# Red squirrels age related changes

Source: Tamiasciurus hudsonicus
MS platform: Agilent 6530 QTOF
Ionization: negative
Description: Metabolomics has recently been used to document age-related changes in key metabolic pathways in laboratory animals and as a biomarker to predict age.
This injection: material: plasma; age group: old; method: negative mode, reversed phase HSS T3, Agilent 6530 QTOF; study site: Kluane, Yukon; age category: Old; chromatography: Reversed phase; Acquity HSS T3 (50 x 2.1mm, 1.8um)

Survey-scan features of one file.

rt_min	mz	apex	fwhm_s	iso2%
0.50	148.949	4.6e3	3	-
0.50	164.835	4.0e3	3	-
0.51	150.947	2.4e3	2	-
0.51	288.936	1.7e3	3	-
0.52	216.936	2.3e3	3	-
0.53	226.965	9.5e3	3	17
0.53	294.953	7.3e3	3	18
0.53	102.957	6.4e3	2	-
0.53	242.943	3.3e3	3	-
0.53	199.069	3.2e3	5	-
0.53	378.918	2.9e3	2	-
0.53	310.930	2.0e3	3	-
0.53	213.085	5.0e3	4	-
0.53	417.048	4.3e3	3	-
0.53	485.035	4.1e3	3	-
0.53	349.060	3.4e3	3	-
0.53	394.891	3.1e3	2	-
0.53	281.072	2.9e3	4	-
0.53	335.044	2.5e3	2	-
0.53	446.904	2.2e3	2	-
0.54	688.997	4.8e3	3	-
0.54	621.010	4.5e3	3	-
0.54	553.023	4.0e3	3	-
0.54	756.984	3.8e3	3	-
0.54	674.981	3.4e3	3	-
0.54	658.889	3.3e3	3	-
0.54	606.993	3.1e3	3	-
0.54	539.005	2.7e3	3	-
0.55	332.922	1.1e4	3	-
0.55	264.934	6.6e3	3	-
0.57	376.905	9.8e3	3	-
0.57	512.881	9.5e3	2	-
0.57	662.837	9.4e3	2	-
0.57	580.868	8.5e3	2	-
0.58	424.834	1.0e4	2	-
0.58	482.793	9.6e3	2	-
0.58	422.837	9.1e3	2	-
0.58	492.823	8.2e3	2	-
0.58	480.796	7.1e3	2	-
0.58	608.739	6.7e3	2	-
0.58	550.782	6.6e3	2	-
0.58	172.941	5.7e3	2	-
0.58	300.886	3.8e3	2	-
0.58	440.810	2.7e3	2	-
0.58	290.856	8.1e3	3	-
0.58	348.815	5.7e3	2	-
0.58	530.722	5.6e3	2	-
0.58	590.679	5.5e3	2	-
0.58	162.912	5.1e3	3	-
0.58	402.779	3.7e3	2	-
0.58	406.773	3.6e3	2	-
0.58	358.843	2.9e3	3	-
0.59	336.789	9.1e3	2	-
0.59	462.735	6.5e3	2	-
0.59	222.049	5.9e3	2	-
0.59	338.786	5.8e3	2	-
0.59	580.649	5.3e3	2	-
0.59	404.776	4.9e3	2	-
0.59	172.022	4.7e3	2	-
0.59	478.710	2.7e3	2	-
0.59	480.706	2.3e3	2	-
0.60	334.791	5.8e3	2	-
0.60	294.804	4.7e3	2	-
0.62	904.513	2.8e3	2	-
0.66	955.973	1.0e4	9	37
0.66	799.943	1.8e3	3	-
0.68	597.095	1.0e4	4	-
0.68	552.957	8.9e3	4	-
0.68	701.186	8.0e3	3	-
0.68	599.092	7.5e3	4	-
0.68	496.998	7.2e3	5	-
0.68	438.042	6.8e3	4	-
0.68	475.128	6.2e3	4	-
0.68	777.154	4.9e3	3	-
0.68	447.064	4.7e3	4	-
0.68	554.954	4.6e3	5	-
0.68	286.042	3.9e3	6	-
0.68	610.916	3.4e3	4	-
0.68	269.054	3.3e3	4	-
0.68	453.014	2.1e3	5	-
0.68	608.916	2.0e3	4	-
0.68	510.974	1.9e3	5	-
0.69	703.184	3.2e3	3	-
0.69	759.144	2.9e3	4	-
0.69	488.141	1.8e3	4	-
0.70	567.065	5.0e3	3	-
0.70	627.028	1.9e3	4	-
0.70	668.871	1.8e3	4	-
0.71	625.021	2.9e3	4	-
0.71	682.984	1.8e3	3	-
0.72	322.996	2.8e3	5	-
0.72	203.982	2.5e3	6	-
0.72	260.980	2.4e3	3	-
0.73	313.019	6.1e3	3	-
0.73	116.070	5.1e3	7	-
0.73	338.109	3.4e3	2	-
0.73	414.939	2.6e3	3	-
0.73	326.759	2.1e3	4	-
0.73	62.991	2.0e3	3	-
0.73	306.058	1.8e3	6	-
0.73	388.099	4.5e3	10	-
0.73	402.116	4.1e3	2	-
0.73	201.801	3.9e3	4	-
0.73	359.029	3.6e3	3	-
0.73	111.010	3.2e3	5	-
0.73	124.006	2.3e3	6	-
0.73	982.994	2.3e3	10	-
0.73	402.983	2.3e3	3	-
0.73	344.989	2.1e3	5	-
0.73	310.100	2.0e3	3	-
0.73	213.003	1.8e3	4	-
0.74	555.106	1.7e3	2	-
0.75	270.957	6.6e3	5	-
0.75	286.931	3.9e3	7	-
0.75	209.029	3.2e3	4	-
0.75	328.918	2.9e3	3	-
0.75	264.962	2.5e3	8	-
0.75	176.993	1.9e3	6	-
0.75	427.011	1.7e3	4	-
0.76	343.995	5.5e3	7	-
0.76	160.060	2.9e3	5	-
0.76	332.950	2.3e3	5	-
0.76	301.022	1.8e3	3	-
0.77	154.917	5.1e3	7	-
0.77	161.044	4.8e3	7	-
0.77	128.036	1.7e3	5	-
0.78	260.023	3.1e3	6	-
0.78	151.006	2.6e3	4	-
0.78	289.064	2.3e3	6	-
0.78	234.859	2.1e3	5	-
0.78	156.913	2.0e3	8	-
0.78	165.040	2.7e3	5	-
0.78	226.967	2.3e3	2	-
0.78	113.021	2.0e3	4	-
0.78	134.049	1.8e3	3	-
0.78	216.907	1.7e3	4	-
0.79	225.060	8.7e3	8	-
0.79	387.113	3.7e3	5	-
0.79	164.948	3.1e3	3	-
0.80	190.971	7.9e3	7	-
0.80	96.959	6.5e3	7	-
0.80	148.041	4.4e3	4	-
0.81	252.961	4.8e3	3	-
0.81	212.952	3.0e3	11	-
0.81	250.951	2.7e3	3	-
0.83	166.014	7.6e3	3	-
0.83	213.886	4.7e3	3	-
0.83	288.918	3.0e3	5	-
0.83	215.883	2.9e3	3	-
0.83	71.013	2.5e3	5	-
0.83	160.057	2.2e3	2	-
0.83	291.078	2.0e3	8	-
0.83	245.026	4.6e3	2	-
0.83	371.008	2.2e3	3	-
0.83	593.192	2.1e3	3	-
0.84	129.018	5.4e3	7	-
0.84	270.089	5.1e3	3	-
0.84	126.017	5.1e3	3	-
0.84	431.137	3.5e3	3	-
0.84	160.839	2.9e3	3	-
0.84	271.090	2.1e3	3	-
0.85	381.034	2.0e3	2	-
0.88	116.002	2.6e3	4	-
0.88	118.997	7.2e3	3	-
0.91	266.077	6.4e3	3	-
0.91	167.005	4.8e3	4	-
0.91	126.017	2.4e3	4	-
0.91	149.042	1.9e3	4	-
0.91	204.971	1.8e3	4	-
0.91	375.983	1.8e3	3	-
0.91	351.055	1.7e3	2	-
0.93	264.964	5.2e3	3	-
0.93	224.966	4.5e3	4	-
0.93	202.973	4.1e3	4	-
0.93	286.944	3.2e3	4	-
0.93	341.031	2.3e3	7	-
0.93	228.076	1.7e3	3	-
0.93	257.027	9.1e3	4	-
0.93	116.034	5.3e3	6	-
0.93	227.064	5.2e3	4	-
0.93	280.058	4.2e3	4	-
0.93	254.029	2.8e3	4	-
0.94	281.042	1.1e4	6	-
0.94	119.035	1.1e4	6	-
0.94	335.107	3.8e3	3	-
0.94	431.140	1.8e3	5	-
0.95	148.980	6.1e3	7	-
0.95	158.045	3.9e3	5	-
0.95	207.050	1.8e3	7	-
0.96	126.998	8.4e3	7	-
0.96	87.009	3.2e3	7	-
0.96	163.060	3.1e3	7	-
0.96	203.029	3.1e3	6	-
0.96	177.040	2.3e3	7	-
0.96	283.056	1.9e3	4	-
0.96	238.035	1.8e3	6	-
0.96	274.085	1.6e3	4	-
0.97	175.025	1.0e4	6	-
0.97	296.090	9.7e3	3	-
0.97	157.015	5.0e3	7	-
